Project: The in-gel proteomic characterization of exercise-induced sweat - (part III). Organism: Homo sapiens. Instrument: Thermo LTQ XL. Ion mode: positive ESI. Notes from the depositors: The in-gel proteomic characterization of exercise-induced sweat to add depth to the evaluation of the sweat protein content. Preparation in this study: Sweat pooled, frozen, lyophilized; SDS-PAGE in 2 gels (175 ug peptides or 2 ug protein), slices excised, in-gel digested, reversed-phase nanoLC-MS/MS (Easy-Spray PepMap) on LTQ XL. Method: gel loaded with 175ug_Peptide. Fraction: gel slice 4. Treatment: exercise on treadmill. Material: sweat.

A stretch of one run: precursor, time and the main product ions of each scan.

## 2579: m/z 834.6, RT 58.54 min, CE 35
strong (>30%): 816.5
medium (5-30%): 617.3 648.3 664.6 772.5 778.6 797.8 798.7 815.8 817.4

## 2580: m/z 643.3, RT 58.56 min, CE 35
strong (>30%): 525.3 569.3 623.3 624.4 625.2
medium (5-30%): 507.2 563.3 581.2 597.2 606.4

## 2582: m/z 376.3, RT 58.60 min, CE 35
strong (>30%): 209.3 293.4 302.3
medium (5-30%): 210.3 219.3 275.3 292.6 358.3 376.5

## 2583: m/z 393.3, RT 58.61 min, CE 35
strong (>30%): 376.3

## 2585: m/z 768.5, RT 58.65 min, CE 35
strong (>30%): 732.4 750.3 751.2
medium (5-30%): 376.5 579.5 637.5 722.4 724.4 740.3 749.1

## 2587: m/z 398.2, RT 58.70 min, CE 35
strong (>30%): 245.2 379.2 380.1 382.2 383.3
medium (5-30%): 171.1 227.2 315.2 342.1 369.4

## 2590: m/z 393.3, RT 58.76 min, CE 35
strong (>30%): 376.3
medium (5-30%): 375.6

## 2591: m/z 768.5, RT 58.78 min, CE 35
strong (>30%): 712.2 750.0 750.8
medium (5-30%): 309.2 565.0 589.2 642.3 683.3 723.7 748.4

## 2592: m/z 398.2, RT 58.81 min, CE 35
strong (>30%): 379.1 380.2 383.2
medium (5-30%): 294.9 315.3 341.3 351.9 354.1 381.3 382.1

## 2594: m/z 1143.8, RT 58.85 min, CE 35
strong (>30%): 446.2 662.6 728.6 851.4 1020.0 1109.7 1122.4 1125.1
medium (5-30%): 811.3 1116.5

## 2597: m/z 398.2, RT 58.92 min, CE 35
strong (>30%): 299.2 321.3 378.8 379.5 380.3 383.3
medium (5-30%): 286.3 315.0 354.9 380.9

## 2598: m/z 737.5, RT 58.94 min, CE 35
strong (>30%): 447.4 563.5 603.6 621.5 661.6 679.7 680.7
medium (5-30%): 505.4 545.5 737.7

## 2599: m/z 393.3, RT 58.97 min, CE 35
strong (>30%): 376.2
medium (5-30%): 374.3
weak (<5%): 365.0

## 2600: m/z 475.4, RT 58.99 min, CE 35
strong (>30%): 376.2
weak (<5%): 457.4

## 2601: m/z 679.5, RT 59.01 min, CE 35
strong (>30%): 487.5 507.4 633.9 660.7 661.8
medium (5-30%): 387.3 470.7 505.5 603.4 621.4

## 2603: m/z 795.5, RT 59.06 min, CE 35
strong (>30%): 563.4 621.4 679.6 737.6 795.7
medium (5-30%): 447.4 505.3 661.5 719.6 738.7

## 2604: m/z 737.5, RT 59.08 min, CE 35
strong (>30%): 563.5 661.6 679.7 719.4
medium (5-30%): 271.2 331.4 447.5 593.4 621.8 679.0

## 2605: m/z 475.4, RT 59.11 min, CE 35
strong (>30%): 376.3
weak (<5%): 417.4 457.2

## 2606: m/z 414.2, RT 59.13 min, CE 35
strong (>30%): 396.3
medium (5-30%): 397.4
weak (<5%): 143.8 190.3 327.2 340.2 369.4 387.2

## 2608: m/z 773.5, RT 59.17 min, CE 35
strong (>30%): 398.3
medium (5-30%): 437.3 458.3 655.1 688.0 729.8 755.5 756.6
weak (<5%): 531.7 736.8

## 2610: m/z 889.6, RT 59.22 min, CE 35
strong (>30%): 375.3 463.2 551.4 611.4 639.4 640.4 655.6 683.4 817.5
medium (5-30%): 567.4

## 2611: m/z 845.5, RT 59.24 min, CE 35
strong (>30%): 419.3 463.3 507.3 523.3 567.3 595.4 611.3 773.5
medium (5-30%): 479.2 733.5

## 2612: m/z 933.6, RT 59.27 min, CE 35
strong (>30%): 463.5 595.4 683.4 699.6 915.6
medium (5-30%): 391.4 821.8 889.6 897.0 914.5

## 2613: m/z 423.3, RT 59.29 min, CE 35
strong (>30%): 264.2 405.3
medium (5-30%): 211.0 225.2 232.9 277.2 307.2 310.9 363.3 395.1

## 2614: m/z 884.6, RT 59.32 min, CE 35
strong (>30%): 442.1 512.3 709.1 813.7 866.6 867.3
medium (5-30%): 668.3 711.8

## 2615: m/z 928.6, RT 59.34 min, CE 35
strong (>30%): 476.1 503.0 515.1 797.8 856.8 909.6
medium (5-30%): 540.8 671.2 798.7 881.9

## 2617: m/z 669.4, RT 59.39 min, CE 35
strong (>30%): 287.1 419.2 435.3 557.4 597.4
medium (5-30%): 243.2 271.1 331.2 391.3 463.4

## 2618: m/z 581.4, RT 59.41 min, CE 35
strong (>30%): 243.2 331.3 469.3
medium (5-30%): 271.2 287.1 347.1 375.1 470.3 509.4 510.5

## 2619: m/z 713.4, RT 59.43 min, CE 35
strong (>30%): 287.2 331.3 375.3 463.2 479.4 507.3 601.5 641.4
medium (5-30%): 271.2 435.3

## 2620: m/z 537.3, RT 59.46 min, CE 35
strong (>30%): 287.0 425.3
medium (5-30%): 215.0 271.2 303.3 331.3 426.3 465.4 519.7 520.7

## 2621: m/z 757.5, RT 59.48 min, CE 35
strong (>30%): 331.3 375.2 419.5 479.5 507.5 523.4 645.5 685.6
medium (5-30%): 435.3 465.8

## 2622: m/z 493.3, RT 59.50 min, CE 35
strong (>30%): 217.0 287.1 381.3
medium (5-30%): 153.2 243.3 308.2 395.2 421.7 457.3 475.6

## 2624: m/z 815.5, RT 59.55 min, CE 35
strong (>30%): 729.4
medium (5-30%): 375.4 435.2 463.3 523.3 551.3 595.4 689.5 730.4 743.6

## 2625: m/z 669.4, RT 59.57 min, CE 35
strong (>30%): 287.2 331.3 375.3 419.2 435.3 463.5 557.5 558.4 597.5 598.5

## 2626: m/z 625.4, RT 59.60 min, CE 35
strong (>30%): 271.1 287.3 375.3 391.2 513.4 514.5 553.4
medium (5-30%): 347.1 512.7 606.7

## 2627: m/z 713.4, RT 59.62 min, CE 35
strong (>30%): 375.3 463.3 601.2 641.4
medium (5-30%): 271.3 287.2 435.2 479.4 507.5 677.3

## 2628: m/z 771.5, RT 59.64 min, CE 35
strong (>30%): 685.5
medium (5-30%): 419.1 507.5 523.3 551.4 645.5 680.3 684.9 699.7 753.1

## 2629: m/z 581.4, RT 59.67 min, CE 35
strong (>30%): 271.4 331.3 347.2 469.2 509.5 564.8
medium (5-30%): 215.2 243.1 273.2 581.0

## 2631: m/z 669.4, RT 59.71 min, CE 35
strong (>30%): 287.1 331.2 391.4 419.2 463.4 557.4 558.4 597.4
medium (5-30%): 243.0 651.4

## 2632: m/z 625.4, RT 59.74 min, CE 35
strong (>30%): 271.1 287.2 375.3 391.4 513.2 553.4 607.5
medium (5-30%): 243.2 256.8 303.1

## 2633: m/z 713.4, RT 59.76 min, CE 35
strong (>30%): 287.1 331.1 375.2 463.3 479.3 507.3 601.5 641.4 642.5
medium (5-30%): 602.5

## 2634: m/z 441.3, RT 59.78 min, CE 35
strong (>30%): 315.1
medium (5-30%): 171.0 385.3 399.8 422.1 423.1 425.0
weak (<5%): 202.2 335.9 340.5

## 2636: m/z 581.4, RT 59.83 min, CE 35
strong (>30%): 199.0 243.0 287.0 331.3 347.3 374.4 375.4 469.3 563.3
medium (5-30%): 510.4

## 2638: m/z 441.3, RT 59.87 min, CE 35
strong (>30%): 315.1 423.5
medium (5-30%): 188.2 272.4 304.9 386.6 387.9 394.5 398.5 422.4

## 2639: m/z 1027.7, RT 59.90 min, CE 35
strong (>30%): 969.2 1027.9
medium (5-30%): 680.7 689.0 795.8 854.8 893.5 912.9 951.9 1009.9

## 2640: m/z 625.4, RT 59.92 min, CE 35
strong (>30%): 347.2 375.4 513.1 513.9
medium (5-30%): 271.3 287.4 330.9 391.3 553.4 606.5

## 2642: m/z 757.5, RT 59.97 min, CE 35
strong (>30%): 287.2 315.3 331.4 375.3 391.4 419.1 435.2 479.4 523.4 524.3

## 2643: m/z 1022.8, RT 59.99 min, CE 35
strong (>30%): 694.3 715.2 860.0 869.5 919.6 949.9
medium (5-30%): 402.3 753.9 975.8 1005.4

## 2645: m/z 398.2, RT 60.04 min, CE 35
strong (>30%): 314.5 315.2 379.3 380.4 381.7 382.4 383.2
medium (5-30%): 119.2 245.1 369.2

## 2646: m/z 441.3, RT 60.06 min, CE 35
strong (>30%): 315.1 423.1
medium (5-30%): 187.1 316.5 395.8 399.5 423.7
weak (<5%): 218.4 385.6 421.0

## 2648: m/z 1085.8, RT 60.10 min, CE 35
strong (>30%): 835.7 853.6 1085.8
medium (5-30%): 619.4 738.0 893.9 951.9 969.9 1010.9 1027.7

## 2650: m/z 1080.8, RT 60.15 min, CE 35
strong (>30%): 365.2 701.6 748.5 782.9 822.6 988.2 993.7 1008.6 1016.1 1062.0

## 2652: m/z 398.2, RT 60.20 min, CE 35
strong (>30%): 379.2 380.1 382.4 383.2
medium (5-30%): 243.0 297.2 313.1 315.1 357.1 369.5

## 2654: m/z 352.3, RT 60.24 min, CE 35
strong (>30%): 311.3 334.2
medium (5-30%): 210.3 227.2 299.2 310.7 324.2 325.2 328.4 329.1

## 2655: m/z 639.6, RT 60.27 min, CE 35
strong (>30%): 621.1 622.3
medium (5-30%): 311.2 333.3 387.1 388.1 479.2 553.4 569.5 603.1

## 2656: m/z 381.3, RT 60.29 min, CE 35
strong (>30%): 363.3
medium (5-30%): 212.8 296.4 306.5 325.1 339.4 352.4 353.3 361.1 367.3

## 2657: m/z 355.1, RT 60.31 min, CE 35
strong (>30%): 267.0
medium (5-30%): 284.7 312.9 337.1
weak (<5%): 311.2 319.2 327.1 335.1 335.9 338.8

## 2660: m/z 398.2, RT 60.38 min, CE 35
strong (>30%): 379.3 380.2 381.2 383.0
medium (5-30%): 342.0 351.3 352.4 354.2 355.4 370.5

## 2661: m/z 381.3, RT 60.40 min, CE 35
strong (>30%): 353.2 363.1
medium (5-30%): 235.3 293.3 314.3 325.3 337.2 345.3 364.3 381.0

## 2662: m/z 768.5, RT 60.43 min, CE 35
strong (>30%): 749.9 750.9
medium (5-30%): 385.5 679.2 722.5 723.6 732.2 746.5 749.0 751.8

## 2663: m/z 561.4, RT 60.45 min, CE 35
strong (>30%): 541.0 542.6 543.2 544.2
medium (5-30%): 257.1 259.2 269.1 462.1 515.3 525.2

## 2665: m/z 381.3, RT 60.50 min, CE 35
strong (>30%): 363.3 364.4
medium (5-30%): 241.2 280.3 325.0 336.3 337.2 339.3 352.0 361.3

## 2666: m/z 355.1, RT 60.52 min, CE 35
strong (>30%): 267.0
medium (5-30%): 285.1 319.2 326.7 336.3 337.3
weak (<5%): 198.8 251.3 310.2 313.4

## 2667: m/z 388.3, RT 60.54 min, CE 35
strong (>30%): 162.1 163.1 360.2 370.2 371.2
medium (5-30%): 314.1 342.4 353.3 359.3 361.2

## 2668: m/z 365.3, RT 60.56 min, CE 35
strong (>30%): 267.3 337.2 346.6 347.3
medium (5-30%): 196.1 233.3 253.2 324.2 336.2 348.3

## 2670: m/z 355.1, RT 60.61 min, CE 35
strong (>30%): 267.0
medium (5-30%): 285.0 336.3 337.2
weak (<5%): 223.0 325.6 326.6 327.3 335.1 339.2

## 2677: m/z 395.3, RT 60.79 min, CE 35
strong (>30%): 367.1 376.6 377.3
medium (5-30%): 341.8 349.3 351.2 354.1 375.1 378.0 379.4

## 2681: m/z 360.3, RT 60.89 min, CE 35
strong (>30%): 342.1
medium (5-30%): 247.1 314.2 316.0 319.1 331.5 333.1 341.1 343.0 344.8

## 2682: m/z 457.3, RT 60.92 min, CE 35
strong (>30%): 439.0
medium (5-30%): 363.3 386.7 411.1 413.2 414.1 429.0 430.5 437.2 439.9

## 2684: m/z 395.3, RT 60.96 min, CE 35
strong (>30%): 376.9 377.6
medium (5-30%): 283.1 337.3 339.2 349.1 350.9 354.1 367.2 375.0

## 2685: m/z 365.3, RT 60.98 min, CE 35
strong (>30%): 223.0 324.0 347.0
medium (5-30%): 237.2 267.1 305.1 319.1 321.3 345.1 348.0

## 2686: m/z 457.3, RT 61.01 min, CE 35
strong (>30%): 416.1 429.1 439.2
medium (5-30%): 344.1 370.5 385.0 413.1 430.0 437.2 438.5

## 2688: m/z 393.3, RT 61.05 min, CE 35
strong (>30%): 281.2 352.1 374.5 375.1 376.2
medium (5-30%): 346.9 349.0 351.1 365.1 373.2

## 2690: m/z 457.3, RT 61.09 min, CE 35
strong (>30%): 439.1
medium (5-30%): 385.8 409.2 411.2 413.2 416.0 427.3 429.2 437.2 440.0

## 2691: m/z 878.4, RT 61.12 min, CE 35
strong (>30%): 765.3 850.6 860.3 861.5
medium (5-30%): 650.3 692.2 779.4 818.8 833.5 849.8

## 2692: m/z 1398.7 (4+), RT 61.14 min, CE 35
strong (>30%): 932.6 1343.2 1343.9 1453.2 1491.4 1535.0 1571.2 1572.1 1605.0 1643.7

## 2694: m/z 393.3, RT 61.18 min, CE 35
strong (>30%): 281.1 352.1 375.2 376.1
medium (5-30%): 239.1 264.7 323.0 348.2 349.1 374.3

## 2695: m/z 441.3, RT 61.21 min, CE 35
strong (>30%): 315.2 397.5 412.9 421.1 422.4 423.1
medium (5-30%): 328.5 345.0 393.4 424.1

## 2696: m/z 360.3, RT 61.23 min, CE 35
strong (>30%): 342.0
medium (5-30%): 245.1 296.1 297.3 312.7 319.1 339.8 343.1
weak (<5%): 211.0 288.2

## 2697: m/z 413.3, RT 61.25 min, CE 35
strong (>30%): 301.2 385.2 395.2
medium (5-30%): 298.8 324.2 376.4 377.4 384.2 393.1 396.3

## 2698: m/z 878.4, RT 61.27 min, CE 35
strong (>30%): 765.5 850.6 859.7 860.6 861.6
medium (5-30%): 551.2 664.5 764.8 779.0 833.0

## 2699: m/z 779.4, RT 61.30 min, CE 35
strong (>30%): 761.2 762.4
medium (5-30%): 437.3 480.2 551.4 664.4 666.2 733.2 751.5 759.2

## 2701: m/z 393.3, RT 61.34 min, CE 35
strong (>30%): 281.1 375.0 376.1
medium (5-30%): 236.2 333.4 335.0 348.4 350.0 352.1 353.0

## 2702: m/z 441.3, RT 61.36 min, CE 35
strong (>30%): 315.2 422.5 423.1
medium (5-30%): 385.2 395.3 399.9 413.0 413.8 421.0 424.3

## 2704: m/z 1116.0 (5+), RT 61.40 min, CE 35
strong (>30%): 1055.9 1056.8 1093.8 1097.5 1098.3 1103.3 1180.4 1224.5 1256.8 1258.8

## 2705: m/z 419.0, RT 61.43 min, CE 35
strong (>30%): 401.1
medium (5-30%): 391.2 400.2 402.9
weak (<5%): 374.4 377.2 378.1 381.3 383.3 398.5

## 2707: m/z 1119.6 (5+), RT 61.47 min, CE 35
strong (>30%): 963.7 969.6 1097.8 1100.8 1175.5 1179.7 1218.5 1261.6 1276.2 1486.8

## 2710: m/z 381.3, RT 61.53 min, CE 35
strong (>30%): 363.1
medium (5-30%): 309.1 320.5 325.2 340.0 352.9 360.9 364.1
weak (<5%): 239.0 318.9

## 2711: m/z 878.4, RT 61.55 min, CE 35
strong (>30%): 765.2 850.6 859.9 860.5 861.5
medium (5-30%): 779.5 831.9 842.0 843.3 859.1

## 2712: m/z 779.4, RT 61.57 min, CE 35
strong (>30%): 664.4 666.5 751.4 761.0 761.7 762.5
medium (5-30%): 480.3 551.3 732.8 744.5

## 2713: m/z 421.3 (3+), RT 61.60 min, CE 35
strong (>30%): 402.9
medium (5-30%): 362.6 377.0 379.9 393.2 401.1 404.0 405.0
weak (<5%): 321.2 376.2

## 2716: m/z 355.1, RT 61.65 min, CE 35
strong (>30%): 267.1
medium (5-30%): 284.8 336.8 339.0
weak (<5%): 308.6 310.8 312.8 313.9 338.0 355.0

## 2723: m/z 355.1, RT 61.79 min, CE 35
strong (>30%): 267.0 337.0
medium (5-30%): 284.9 310.9 314.0 336.3 338.1 339.1
weak (<5%): 243.0 354.8

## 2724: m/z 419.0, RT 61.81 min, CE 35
strong (>30%): 400.9
medium (5-30%): 324.9 330.1 372.8 374.9 378.0 399.0 402.0 403.1 418.7

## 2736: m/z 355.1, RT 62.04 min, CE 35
strong (>30%): 267.0 336.9
medium (5-30%): 243.0 285.1 310.9 313.9 336.3 355.0
weak (<5%): 327.0 337.9

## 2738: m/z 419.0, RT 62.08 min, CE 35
strong (>30%): 400.9
medium (5-30%): 324.9 375.1 377.7 400.1 401.7 403.0 418.9
weak (<5%): 383.0 398.6

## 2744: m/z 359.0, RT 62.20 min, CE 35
strong (>30%): 340.9
medium (5-30%): 269.9 314.9 317.8 323.0 330.7 340.3 341.9 358.8
weak (<5%): 327.0

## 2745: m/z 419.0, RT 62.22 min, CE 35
strong (>30%): 400.9
medium (5-30%): 324.9 374.9 377.8 383.0 399.1 401.9 403.1 418.8
weak (<5%): 380.8

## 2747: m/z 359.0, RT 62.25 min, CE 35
strong (>30%): 340.9
medium (5-30%): 317.8 322.8 341.9 358.8
weak (<5%): 268.9 270.0 314.9 326.9 331.0

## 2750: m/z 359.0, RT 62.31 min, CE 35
strong (>30%): 340.9
medium (5-30%): 318.0 326.9 341.8 358.9
weak (<5%): 270.0 317.2 323.0 331.2 338.9

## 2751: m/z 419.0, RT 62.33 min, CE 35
strong (>30%): 400.9
medium (5-30%): 377.8 380.9 382.9 383.9 401.9 403.0 418.7
weak (<5%): 347.1 398.9

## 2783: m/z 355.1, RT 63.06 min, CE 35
strong (>30%): 267.0 336.7
medium (5-30%): 285.0 337.8 354.8
weak (<5%): 261.0 311.0 318.9 320.0 339.1

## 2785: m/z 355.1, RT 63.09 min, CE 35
strong (>30%): 267.1 336.8
medium (5-30%): 285.0 337.8 339.2 354.7
weak (<5%): 310.9 311.8 319.0 327.0

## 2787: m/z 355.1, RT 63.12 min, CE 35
strong (>30%): 267.1 336.8
medium (5-30%): 284.9 338.0 339.2 354.8
weak (<5%): 310.9

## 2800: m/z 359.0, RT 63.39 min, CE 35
strong (>30%): 340.9
medium (5-30%): 270.1 314.8 318.0 327.0 340.3 341.9 358.7
weak (<5%): 271.0 331.0

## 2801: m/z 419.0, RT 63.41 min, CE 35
strong (>30%): 400.9
medium (5-30%): 400.3 401.9 403.1 418.9
weak (<5%): 356.7 377.8 382.9 391.9 398.8

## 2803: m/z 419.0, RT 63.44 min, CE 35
strong (>30%): 400.9
medium (5-30%): 400.2 402.2 403.2 418.9
weak (<5%): 324.9 374.8 377.8 382.9 390.8

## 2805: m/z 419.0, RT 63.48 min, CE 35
strong (>30%): 400.9
medium (5-30%): 390.6 400.3 401.9 403.0 418.8
weak (<5%): 372.9 375.9 382.9 391.6
